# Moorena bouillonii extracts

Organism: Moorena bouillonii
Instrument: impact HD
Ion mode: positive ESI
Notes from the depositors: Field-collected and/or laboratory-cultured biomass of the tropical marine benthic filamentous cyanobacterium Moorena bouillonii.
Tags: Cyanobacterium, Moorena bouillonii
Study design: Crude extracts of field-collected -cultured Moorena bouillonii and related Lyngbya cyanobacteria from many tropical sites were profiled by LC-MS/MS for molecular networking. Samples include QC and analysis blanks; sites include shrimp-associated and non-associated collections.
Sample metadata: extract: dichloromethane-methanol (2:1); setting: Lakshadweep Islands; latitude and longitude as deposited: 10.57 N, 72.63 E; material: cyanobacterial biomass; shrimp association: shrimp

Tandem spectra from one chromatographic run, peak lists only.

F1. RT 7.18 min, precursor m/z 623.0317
[289.9319:55],[331.9439:107],[351.9505:78],[353.9458:41],[373.9566:37],[393.9634:180],[413.9707:113],[415.9666:116],[455.9830:169],[457.9779:60],[475.9893:193],[477.9850:342],[540.0045:846],[541.0071:93],[558.0153:276],[623.0318:999]

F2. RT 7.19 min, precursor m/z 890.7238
[210.1310:999],[211.1345:150],[312.1694:105],[632.3878:508],[633.3910:186],[634.3936:37]

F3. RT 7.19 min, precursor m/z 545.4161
[191.0849:999],[192.0888:123],[223.1143:30],[267.1071:51],[545.4185:108]

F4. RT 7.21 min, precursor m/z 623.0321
[125.9654:44],[269.9244:58],[289.9301:75],[291.9267:47],[311.9378:40],[329.9487:42],[331.9432:114],[351.9504:80],[352.9365:37],[353.9468:46],[373.9563:44],[393.9641:227],[395.9595:37],[413.9705:134],[415.9656:135],[455.9834:200],[457.9785:66],[475.9908:216],[477.9857:359],[478.9843:41],[540.0036:937],[541.0048:103],[558.0147:306],[623.0318:999]

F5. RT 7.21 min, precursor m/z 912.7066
[210.1319:14],[262.1275:68],[263.1304:10],[352.1649:11],[362.1858:30],[474.2925:6],[479.2707:11],[489.2910:27],[490.2947:8],[558.4459:13],[616.3932:48],[617.3965:16],[632.3846:18],[658.5035:13],[659.5011:7],[757.5756:6],[785.6040:17],[786.6129:7],[912.7063:999]

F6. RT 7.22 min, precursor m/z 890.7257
[210.1310:999],[211.1341:137],[312.1701:129],[591.2588:35],[632.3879:570],[633.3915:187],[634.3988:33]

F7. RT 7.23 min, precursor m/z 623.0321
[287.9366:38],[289.9315:55],[290.9147:39],[291.9265:46],[331.9438:105],[351.9516:81],[353.9477:51],[373.9565:43],[393.9636:192],[395.9594:40],[413.9697:133],[415.9655:115],[455.9833:187],[457.9801:52],[475.9885:202],[477.9852:332],[540.0031:911],[541.0056:76],[558.0147:285],[623.0311:999]

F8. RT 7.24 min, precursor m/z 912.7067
[210.1320:12],[232.1139:6],[262.1268:74],[263.1287:12],[352.1631:12],[362.1863:20],[474.2892:8],[479.2667:14],[489.2901:32],[490.2966:9],[558.4479:15],[616.3917:48],[617.3947:18],[632.3881:28],[633.3915:12],[658.5007:20],[659.5071:10],[757.5854:6],[785.6044:23],[786.6163:6],[912.7062:999]

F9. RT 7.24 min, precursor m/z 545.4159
[191.0849:999],[192.0878:111],[267.1071:55],[545.4143:117]

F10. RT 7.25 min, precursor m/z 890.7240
[210.1308:999],[211.1344:108],[224.1472:33],[312.1703:120],[591.2629:63],[592.2632:32],[632.3885:810],[633.3907:328],[634.3972:65]

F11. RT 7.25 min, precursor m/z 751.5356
[80.9158:7],[83.0558:7],[123.0158:8],[127.0133:9],[135.0904:11],[237.2052:8],[239.2227:12],[311.1376:8],[311.2507:15],[313.2603:11],[334.2567:7],[476.3204:8],[495.2888:123],[496.2921:27],[497.3044:92],[498.3114:22],[551.4932:9],[585.4510:10],[708.5615:8],[718.4120:7],[748.4625:16],[749.4489:11],[749.5303:13],[749.5910:8],[749.6782:9],[751.5361:999]

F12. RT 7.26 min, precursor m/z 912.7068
[210.1314:16],[225.0540:6],[262.1268:86],[263.1320:13],[352.1622:12],[362.1865:37],[363.1840:10],[474.2865:8],[479.2661:10],[480.2732:6],[489.2903:38],[490.2947:11],[558.4462:8],[591.2642:13],[616.3917:65],[617.3947:18],[618.4028:7],[632.3915:46],[633.3914:15],[658.5006:22],[659.5096:12],[751.5362:5],[757.5794:9],[758.5928:5],[785.6036:14],[786.6094:11],[912.7068:999]

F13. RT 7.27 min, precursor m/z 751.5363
[97.0705:7],[121.0757:6],[127.0140:6],[145.0276:5],[185.0227:6],[203.0330:5],[237.2087:11],[243.0659:9],[311.2456:19],[312.2493:5],[313.2661:8],[314.2697:6],[334.2620:7],[473.3085:6],[474.3141:5],[475.3203:8],[495.2892:163],[496.2948:39],[497.3039:87],[498.3095:21],[499.3151:7],[585.4441:5],[709.3905:6],[748.4396:5],[748.5738:8],[749.4645:6],[749.5319:10],[751.5353:999]

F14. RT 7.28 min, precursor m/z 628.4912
[98.0309:44],[116.0435:190],[374.2579:999],[375.2617:277],[628.4936:90]

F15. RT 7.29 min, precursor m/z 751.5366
[96.9989:6],[127.0117:5],[145.0241:5],[237.2016:7],[239.2214:11],[311.2492:18],[313.2600:15],[473.3102:11],[475.3221:5],[495.2885:163],[496.2907:38],[497.3030:90],[498.3111:14],[748.4583:7],[749.5185:7],[751.5353:999]

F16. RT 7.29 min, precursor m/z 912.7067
[210.1353:17],[262.1285:60],[263.1329:8],[352.1623:9],[362.1883:33],[474.2948:9],[489.2913:44],[490.2865:9],[518.2310:7],[558.4438:16],[559.4574:8],[591.2565:27],[608.2675:9],[609.2674:14],[616.3935:58],[617.3960:29],[618.4062:6],[631.2427:7],[632.3885:55],[633.4019:17],[658.5048:23],[659.5071:11],[751.5359:36],[757.5689:6],[785.6046:18],[786.6069:8],[910.6890:10],[912.7072:999]

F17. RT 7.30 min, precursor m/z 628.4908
[98.0301:47],[116.0433:157],[374.2582:999],[375.2627:262],[376.2642:32],[628.4914:108]

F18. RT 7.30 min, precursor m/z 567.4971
[83.0539:143],[95.0559:228],[105.0419:127],[109.0734:119],[119.0571:71],[121.0745:135],[123.0908:321],[135.0930:123],[143.0616:81],[145.0779:75],[149.1080:93],[151.0895:231],[157.0800:90],[191.1238:64],[197.1119:99],[217.1418:99],[219.1924:98],[237.2048:139],[257.2295:65],[311.2468:820],[312.2505:269],[313.2626:999],[314.2666:220],[549.4851:367],[550.4891:147],[564.3035:279],[565.3019:153],[565.4442:89]

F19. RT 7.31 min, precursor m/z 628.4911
[98.0302:43],[116.0433:203],[374.2586:999],[375.2611:248],[628.4882:82]

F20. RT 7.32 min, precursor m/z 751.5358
[237.2068:6],[239.2199:6],[311.2470:20],[313.2627:16],[334.2632:12],[473.3021:6],[495.2864:140],[496.2944:38],[497.3017:64],[498.3065:16],[499.3083:7],[585.4377:8],[748.4623:6],[748.6244:11],[749.4081:5],[749.4600:5],[749.5187:6],[749.6077:8],[751.5350:999]

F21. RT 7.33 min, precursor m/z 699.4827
[267.1079:8],[311.2828:16],[355.0601:10],[359.0168:13],[503.3459:8],[527.4022:60],[613.4458:260],[614.4459:112],[615.4455:14],[616.4516:8],[625.4973:14],[660.4800:11],[696.3568:44],[696.7207:8],[697.3519:22],[697.4090:9],[697.7391:8],[699.4832:999]

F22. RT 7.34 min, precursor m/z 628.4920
[98.0307:50],[116.0434:182],[374.2584:999],[375.2625:240],[376.2653:31],[628.4903:81]

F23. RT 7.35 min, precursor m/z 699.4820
[527.4042:38],[613.4438:287],[614.4471:105],[615.4491:31],[696.3553:25],[697.3588:15],[697.5159:9],[697.5598:11],[699.4824:999]

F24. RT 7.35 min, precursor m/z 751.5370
[127.0139:7],[237.2061:10],[239.2290:7],[311.2447:11],[312.2522:5],[313.2614:9],[334.2624:10],[420.3020:5],[473.3094:7],[495.2899:160],[496.2936:51],[497.3060:79],[498.3030:17],[499.3155:6],[748.4447:6],[748.4949:6],[748.6056:7],[749.4345:5],[749.5314:7],[749.5936:10],[751.5365:999]

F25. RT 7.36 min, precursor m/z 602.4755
[98.0308:82],[105.0409:111],[109.0376:78],[116.0430:222],[121.0735:44],[123.0883:52],[135.0921:50],[161.1097:42],[177.1078:48],[177.1493:56],[187.1267:54],[210.1197:53],[235.1506:107],[237.0941:46],[374.2576:999],[375.2601:282],[377.2708:44],[392.2668:42],[495.2698:43],[558.0105:59],[599.4760:399],[600.4822:231],[602.4761:228]

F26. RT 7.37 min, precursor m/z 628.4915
[98.0303:50],[116.0435:166],[374.2588:999],[375.2623:227],[376.2649:34],[628.4911:82]

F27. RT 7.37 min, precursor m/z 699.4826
[355.0657:9],[527.4048:32],[528.4088:14],[613.4437:259],[614.4484:107],[615.4523:24],[699.4826:999]

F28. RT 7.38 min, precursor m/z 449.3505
[105.0411:11],[123.0930:13],[155.0059:19],[165.0971:11],[190.1382:10],[193.0651:11],[238.0971:64],[240.1142:12],[249.0918:11],[379.2694:118],[380.2719:50],[381.2698:14],[391.3510:14],[446.3424:11],[447.2594:14],[447.3406:12],[449.3511:999]

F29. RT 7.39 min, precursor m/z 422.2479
[83.0537:41],[85.0564:50],[100.0850:63],[114.1002:896],[115.1045:50],[121.0359:53],[142.0442:999],[143.0497:67],[156.0618:46],[160.1136:71],[184.1147:69],[209.0586:46],[237.0938:66],[422.2505:132]

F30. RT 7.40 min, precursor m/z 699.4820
[355.0582:10],[527.4057:46],[528.4104:14],[613.4442:281],[614.4482:108],[615.4537:19],[699.4827:999]

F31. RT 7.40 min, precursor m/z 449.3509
[95.0533:20],[134.0698:19],[147.0941:14],[154.0090:21],[155.0046:19],[168.0136:29],[169.0217:18],[211.0740:15],[225.0886:31],[238.0979:54],[239.1004:22],[240.1126:32],[277.1258:14],[279.1087:16],[362.2513:14],[379.2698:166],[380.2767:34],[391.3511:17],[433.3524:13],[447.2932:16],[447.3346:13],[449.3502:999]

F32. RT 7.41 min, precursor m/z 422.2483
[99.9902:32],[100.0819:34],[114.1007:611],[115.1020:42],[121.0363:36],[142.0444:999],[143.0474:91],[160.1086:30],[166.1009:35],[184.1115:36],[193.0645:43],[378.2928:33],[422.2466:127]

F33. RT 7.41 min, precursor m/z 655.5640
[81.0376:15],[98.0319:12],[105.0402:12],[116.0437:82],[237.0645:137],[238.0615:38],[239.0596:16],[311.0848:17],[360.2294:11],[374.2595:75],[375.2585:13],[377.2537:15],[379.1877:14],[398.2214:16],[409.2135:11],[560.2794:14],[602.4001:13],[619.4210:18],[620.4006:11],[640.4207:18],[652.4835:17],[652.5582:11],[653.4169:14],[653.4607:33],[653.5225:22],[655.5649:999]

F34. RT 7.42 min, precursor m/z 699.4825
[311.2817:10],[527.4046:34],[528.4094:15],[613.4446:319],[614.4493:128],[615.4513:32],[696.5417:10],[697.5259:12],[697.5770:17],[699.4828:999]

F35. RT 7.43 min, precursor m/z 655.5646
[105.0403:12],[116.0450:22],[164.0849:14],[210.1294:17],[237.0641:91],[239.0584:12],[323.1276:11],[374.2587:93],[375.2534:23],[379.2019:12],[398.2000:33],[399.2184:20],[400.2141:15],[618.4106:22],[652.6774:13],[653.4492:27],[653.5206:18],[655.5631:999]

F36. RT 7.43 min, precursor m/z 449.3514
[81.0384:11],[95.0560:18],[105.0393:13],[119.0591:13],[121.0762:12],[134.0691:11],[154.0088:14],[168.0161:15],[170.0256:10],[190.1397:18],[225.0861:13],[238.1009:35],[345.3417:18],[378.3057:22],[379.2701:93],[380.2676:16],[391.3479:14],[422.3710:14],[447.2614:14],[447.3316:17],[449.3506:999]

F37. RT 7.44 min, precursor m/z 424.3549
[98.9840:52],[113.0013:29],[114.1002:452],[115.1050:38],[123.0168:30],[142.0443:915],[143.0481:96],[144.0417:62],[422.2427:66],[424.3550:999]

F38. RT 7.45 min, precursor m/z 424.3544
[113.0018:46],[114.1003:289],[115.1036:32],[142.0443:999],[143.0473:82],[144.0402:51],[422.2492:73],[424.3547:891]

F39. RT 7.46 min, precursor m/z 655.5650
[89.0298:10],[159.0923:13],[210.1295:10],[237.0663:16],[349.1984:10],[362.2409:12],[374.2621:44],[375.2441:14],[377.2600:11],[379.2024:10],[380.2076:10],[398.2069:13],[399.2167:17],[402.2924:17],[560.2689:16],[600.4055:34],[602.4205:13],[616.4494:10],[618.4182:13],[652.4535:15],[652.5031:20],[653.3609:13],[653.4449:35],[653.5048:28],[653.5476:32],[653.5977:11],[655.5645:999]

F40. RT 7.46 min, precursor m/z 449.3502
[97.0718:19],[121.0751:28],[134.0732:32],[135.0924:17],[161.1105:23],[168.0148:18],[177.0683:21],[220.0839:17],[223.1027:15],[225.0875:19],[238.0917:19],[283.1013:17],[322.2403:16],[366.3344:22],[378.3063:48],[379.2713:96],[380.2723:27],[391.3515:36],[431.3444:40],[447.2657:25],[449.3499:999]

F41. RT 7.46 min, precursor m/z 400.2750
[341.3434:26],[397.4120:75],[398.4116:36],[400.2756:999]

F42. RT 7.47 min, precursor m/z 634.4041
[124.9937:61],[145.0789:31],[156.1150:28],[185.0593:31],[210.1286:81],[224.1499:61],[225.0574:273],[239.0733:230],[352.1646:275],[353.1682:60],[354.1689:34],[366.1813:260],[367.1842:31],[469.2127:29],[479.2756:178],[480.2744:74],[481.2809:35],[559.2673:33],[596.3397:49],[597.3687:37],[598.3520:29],[599.3529:38],[619.2913:37],[631.4890:92],[632.3345:37],[632.4028:31],[632.5061:60],[634.4030:999]

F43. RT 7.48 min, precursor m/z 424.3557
[100.0825:28],[114.1002:306],[142.0444:885],[143.0474:92],[144.0387:64],[422.2480:53],[424.3550:999]

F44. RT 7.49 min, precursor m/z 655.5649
[105.0406:12],[116.0439:14],[123.0149:11],[290.2310:16],[374.2599:40],[375.2498:28],[377.2535:16],[379.1991:16],[379.2373:12],[380.3124:11],[398.2020:53],[399.2054:15],[560.2676:17],[587.4583:12],[600.3961:11],[601.4056:12],[602.4063:9],[604.4307:9],[614.4578:36],[618.4157:12],[640.4072:11],[652.3180:10],[652.4374:14],[652.5229:13],[653.3300:10],[653.3753:10],[653.4836:19],[655.5645:999]

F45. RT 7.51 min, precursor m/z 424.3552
[113.0009:40],[114.1002:356],[142.0442:986],[143.0474:74],[422.2471:60],[424.3556:999]

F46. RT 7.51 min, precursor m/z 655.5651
[224.1478:11],[290.2316:20],[360.2154:13],[361.1941:12],[366.3230:11],[374.2668:19],[375.2454:18],[378.2361:13],[379.2111:16],[380.2080:13],[398.2034:40],[400.2162:12],[402.2883:11],[529.3518:13],[579.2911:11],[587.4647:33],[614.4629:26],[615.4531:15],[638.3923:11],[652.4326:14],[652.5212:30],[653.3005:16],[653.4620:34],[653.5063:22],[653.5438:29],[655.5632:999]

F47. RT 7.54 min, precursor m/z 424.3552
[114.1002:261],[142.0443:999],[143.0469:126],[144.0395:38],[422.2473:30],[424.3544:831]

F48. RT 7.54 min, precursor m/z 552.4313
[105.0416:340],[109.0728:118],[119.0578:261],[121.0736:207],[133.0753:211],[145.0770:196],[147.0936:281],[158.0837:152],[159.0946:275],[161.1091:157],[169.0806:125],[171.0946:135],[173.1092:188],[175.1250:115],[181.0746:125],[183.0959:222],[185.1114:159],[197.1125:206],[201.1451:108],[209.1162:109],[225.1464:135],[273.1804:325],[318.2675:282],[344.2826:135],[460.3608:123],[549.4446:310],[550.5000:115],[550.6256:999]

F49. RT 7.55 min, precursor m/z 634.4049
[105.0415:22],[156.1144:26],[210.1308:149],[211.1344:22],[224.1470:54],[225.0566:212],[226.0583:23],[232.1174:39],[239.0734:204],[246.1321:31],[352.1643:228],[353.1677:98],[358.0626:21],[366.1801:159],[367.1840:27],[377.2257:21],[479.2686:241],[480.2715:71],[559.2565:24],[596.3397:95],[597.3536:40],[598.3438:62],[599.3459:41],[631.5269:101],[632.3289:58],[632.4630:26],[632.5262:101],[634.4040:999]

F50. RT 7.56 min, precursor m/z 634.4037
[156.1143:26],[210.1307:105],[224.1486:45],[225.0579:336],[225.1471:23],[226.0573:38],[232.1104:23],[239.0732:232],[240.0789:69],[246.1323:30],[312.1700:29],[352.1620:239],[353.1713:40],[355.1797:28],[355.2536:28],[366.1799:185],[367.1873:60],[406.2201:23],[479.2672:265],[480.2796:56],[596.3437:58],[598.3419:80],[599.3533:28],[631.5203:115],[632.3227:39],[632.4759:38],[632.5319:57],[634.4039:999]

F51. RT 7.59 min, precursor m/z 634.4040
[100.0818:32],[124.9943:52],[133.0758:30],[156.1135:46],[210.1301:161],[211.1321:40],[224.1464:48],[225.0576:214],[232.1125:35],[239.0738:350],[240.0779:75],[246.1308:40],[352.1631:235],[366.1779:159],[367.1841:69],[479.2677:280],[480.2749:74],[596.3471:102],[597.3452:44],[598.3401:38],[618.4407:58],[619.4460:34],[631.5242:151],[632.3343:43],[632.3882:32],[632.4916:29],[632.5313:65],[634.4054:999]
